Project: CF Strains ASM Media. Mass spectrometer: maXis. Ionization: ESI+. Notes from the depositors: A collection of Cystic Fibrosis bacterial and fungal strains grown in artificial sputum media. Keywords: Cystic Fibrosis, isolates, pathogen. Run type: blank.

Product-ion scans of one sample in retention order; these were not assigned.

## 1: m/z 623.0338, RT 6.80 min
mz:331.951 ab:220; mz:354.958 ab:199; mz:455.987 ab:184; mz:475.994 ab:191; mz:477.998 ab:195; mz:540.010 ab:999; mz:541.008 ab:229; mz:558.015 ab:506; mz:559.011 ab:195; mz:623.036 ab:974

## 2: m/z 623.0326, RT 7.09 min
mz:331.962 ab:384; mz:408.716 ab:307; mz:455.978 ab:296; mz:457.982 ab:465; mz:477.986 ab:500; mz:496.995 ab:284; mz:540.009 ab:538; mz:558.023 ab:292; mz:602.002 ab:296; mz:623.032 ab:999

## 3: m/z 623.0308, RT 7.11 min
mz:207.956 ab:205; mz:271.945 ab:202; mz:351.955 ab:289; mz:393.965 ab:300; mz:413.979 ab:248; mz:477.989 ab:235; mz:478.978 ab:227; mz:540.004 ab:999; mz:558.022 ab:516; mz:623.027 ab:541

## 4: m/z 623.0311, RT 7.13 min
mz:264.268 ab:306; mz:329.954 ab:313; mz:393.977 ab:561; mz:415.982 ab:272; mz:475.988 ab:338; mz:477.985 ab:265; mz:515.041 ab:306; mz:540.002 ab:682; mz:558.008 ab:303; mz:623.030 ab:999

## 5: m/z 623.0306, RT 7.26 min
mz:125.995 ab:274; mz:366.827 ab:266; mz:393.968 ab:274; mz:455.992 ab:266; mz:475.990 ab:278; mz:477.985 ab:999; mz:540.008 ab:882; mz:541.006 ab:282; mz:558.025 ab:345; mz:623.032 ab:564

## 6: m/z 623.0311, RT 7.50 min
mz:86.103 ab:262; mz:371.974 ab:293; mz:393.964 ab:345; mz:399.175 ab:258; mz:475.999 ab:305; mz:477.989 ab:511; mz:478.979 ab:262; mz:540.008 ab:999; mz:558.021 ab:262; mz:623.033 ab:936

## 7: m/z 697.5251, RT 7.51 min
mz:184.073 ab:999; mz:242.286 ab:118; mz:302.836 ab:103; mz:332.148 ab:109; mz:343.190 ab:112; mz:349.981 ab:135; mz:365.044 ab:103; mz:514.450 ab:170; mz:638.448 ab:101; mz:639.458 ab:107

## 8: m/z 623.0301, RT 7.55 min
mz:80.952 ab:233; mz:269.163 ab:236; mz:303.019 ab:259; mz:331.955 ab:222; mz:393.960 ab:413; mz:416.971 ab:225; mz:478.004 ab:330; mz:540.016 ab:668; mz:558.018 ab:255; mz:623.031 ab:999

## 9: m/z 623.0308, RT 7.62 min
mz:228.999 ab:211; mz:312.944 ab:220; mz:393.970 ab:776; mz:455.981 ab:196; mz:470.378 ab:199; mz:475.994 ab:413; mz:540.008 ab:999; mz:558.022 ab:434; mz:619.437 ab:302; mz:623.034 ab:540

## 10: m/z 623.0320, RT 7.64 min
mz:303.968 ab:320; mz:414.981 ab:433; mz:415.973 ab:438; mz:455.982 ab:571; mz:475.996 ab:403; mz:477.986 ab:462; mz:540.007 ab:812; mz:541.014 ab:339; mz:620.446 ab:413; mz:623.035 ab:999

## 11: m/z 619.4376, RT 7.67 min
mz:104.106 ab:325; mz:337.287 ab:311; mz:413.969 ab:368; mz:415.964 ab:339; mz:455.980 ab:316; mz:477.993 ab:485; mz:540.002 ab:589; mz:541.012 ab:382; mz:558.018 ab:335; mz:619.439 ab:999

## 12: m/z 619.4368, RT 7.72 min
mz:168.006 ab:214; mz:184.074 ab:369; mz:243.960 ab:231; mz:393.977 ab:279; mz:429.996 ab:214; mz:468.810 ab:217; mz:477.991 ab:262; mz:540.008 ab:606; mz:558.016 ab:310; mz:619.443 ab:999

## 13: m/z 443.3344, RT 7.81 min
mz:107.092 ab:127; mz:184.082 ab:168; mz:191.109 ab:129; mz:191.148 ab:129; mz:200.902 ab:129; mz:213.174 ab:108; mz:340.724 ab:115; mz:399.223 ab:120; mz:432.939 ab:124; mz:443.334 ab:999

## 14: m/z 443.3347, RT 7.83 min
mz:154.085 ab:129; mz:176.067 ab:134; mz:180.182 ab:113; mz:188.958 ab:111; mz:219.860 ab:109; mz:243.163 ab:120; mz:281.862 ab:113; mz:309.231 ab:131; mz:343.301 ab:104; mz:443.331 ab:999

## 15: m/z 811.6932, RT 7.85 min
mz:184.076 ab:999; mz:184.105 ab:102; mz:187.108 ab:108; mz:331.247 ab:106; mz:365.318 ab:102; mz:406.870 ab:102; mz:712.506 ab:114; mz:746.533 ab:104; mz:808.048 ab:166; mz:809.601 ab:129

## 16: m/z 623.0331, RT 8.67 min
mz:126.056 ab:634; mz:264.274 ab:580; mz:316.948 ab:389; mz:354.936 ab:395; mz:355.971 ab:389; mz:455.994 ab:616; mz:477.991 ab:933; mz:540.006 ab:999; mz:558.012 ab:466; mz:623.035 ab:999

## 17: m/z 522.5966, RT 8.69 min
mz:112.995 ab:112; mz:115.081 ab:146; mz:155.016 ab:142; mz:244.066 ab:114; mz:270.315 ab:118; mz:289.063 ab:148; mz:346.250 ab:116; mz:365.230 ab:146; mz:437.231 ab:204; mz:522.595 ab:999

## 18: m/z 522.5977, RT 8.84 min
mz:71.898 ab:113; mz:124.999 ab:74; mz:133.090 ab:71; mz:165.089 ab:64; mz:184.077 ab:73; mz:270.312 ab:149; mz:469.408 ab:64; mz:510.266 ab:57; mz:519.344 ab:57; mz:522.597 ab:999

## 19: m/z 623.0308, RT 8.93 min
mz:102.065 ab:476; mz:120.004 ab:423; mz:131.036 ab:496; mz:241.127 ab:509; mz:289.938 ab:443; mz:413.997 ab:470; mz:476.005 ab:437; mz:477.995 ab:516; mz:540.005 ab:926; mz:623.028 ab:999

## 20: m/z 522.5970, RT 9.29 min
mz:96.085 ab:36; mz:128.949 ab:38; mz:135.002 ab:44; mz:184.072 ab:42; mz:270.318 ab:75; mz:326.176 ab:32; mz:380.212 ab:32; mz:483.287 ab:40; mz:519.141 ab:44; mz:522.598 ab:999

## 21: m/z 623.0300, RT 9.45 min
mz:104.107 ab:463; mz:203.173 ab:380; mz:256.231 ab:375; mz:362.784 ab:364; mz:475.988 ab:437; mz:477.989 ab:380; mz:540.008 ab:801; mz:619.346 ab:495; mz:620.486 ab:448; mz:623.029 ab:999

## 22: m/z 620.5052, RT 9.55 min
mz:104.109 ab:242; mz:269.940 ab:283; mz:331.960 ab:239; mz:357.236 ab:231; mz:393.965 ab:320; mz:475.994 ab:999; mz:477.985 ab:317; mz:540.002 ab:801; mz:557.999 ab:231; mz:620.506 ab:250

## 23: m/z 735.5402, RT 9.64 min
mz:117.091 ab:102; mz:184.074 ab:999; mz:185.081 ab:103; mz:186.078 ab:151; mz:206.154 ab:66; mz:233.176 ab:165; mz:731.527 ab:92; mz:732.043 ab:69; mz:732.558 ab:182; mz:733.558 ab:127

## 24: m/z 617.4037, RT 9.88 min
mz:104.108 ab:533; mz:172.104 ab:488; mz:200.119 ab:437; mz:293.698 ab:518; mz:327.322 ab:437; mz:448.282 ab:429; mz:615.041 ab:451; mz:615.453 ab:459; mz:615.579 ab:999; mz:617.410 ab:792

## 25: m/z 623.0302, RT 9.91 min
mz:209.981 ab:263; mz:242.249 ab:259; mz:393.972 ab:325; mz:415.985 ab:298; mz:477.986 ab:461; mz:540.003 ab:376; mz:558.015 ab:573; mz:620.372 ab:337; mz:621.404 ab:298; mz:623.029 ab:999

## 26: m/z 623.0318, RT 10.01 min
mz:221.111 ab:274; mz:226.970 ab:295; mz:306.117 ab:274; mz:329.191 ab:284; mz:393.971 ab:336; mz:477.990 ab:387; mz:540.001 ab:999; mz:620.365 ab:474; mz:621.441 ab:398; mz:623.032 ab:842

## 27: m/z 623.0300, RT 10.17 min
mz:373.964 ab:368; mz:393.970 ab:306; mz:513.446 ab:259; mz:540.010 ab:540; mz:558.038 ab:314; mz:619.359 ab:299; mz:620.369 ab:398; mz:620.439 ab:281; mz:621.373 ab:372; mz:623.034 ab:999

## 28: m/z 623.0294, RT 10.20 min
mz:205.954 ab:401; mz:264.265 ab:681; mz:307.252 ab:357; mz:331.958 ab:527; mz:392.055 ab:340; mz:477.987 ab:478; mz:540.009 ab:511; mz:619.369 ab:412; mz:620.359 ab:648; mz:623.032 ab:999

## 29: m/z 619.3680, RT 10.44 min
mz:189.109 ab:285; mz:301.295 ab:281; mz:351.232 ab:285; mz:393.980 ab:309; mz:443.697 ab:295; mz:475.999 ab:428; mz:488.299 ab:313; mz:540.007 ab:488; mz:559.518 ab:318; mz:619.367 ab:999

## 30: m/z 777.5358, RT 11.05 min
mz:195.062 ab:513; mz:206.141 ab:660; mz:229.143 ab:660; mz:269.806 ab:724; mz:449.916 ab:586; mz:721.476 ab:917; mz:723.500 ab:550; mz:738.970 ab:522; mz:775.560 ab:541; mz:777.532 ab:999
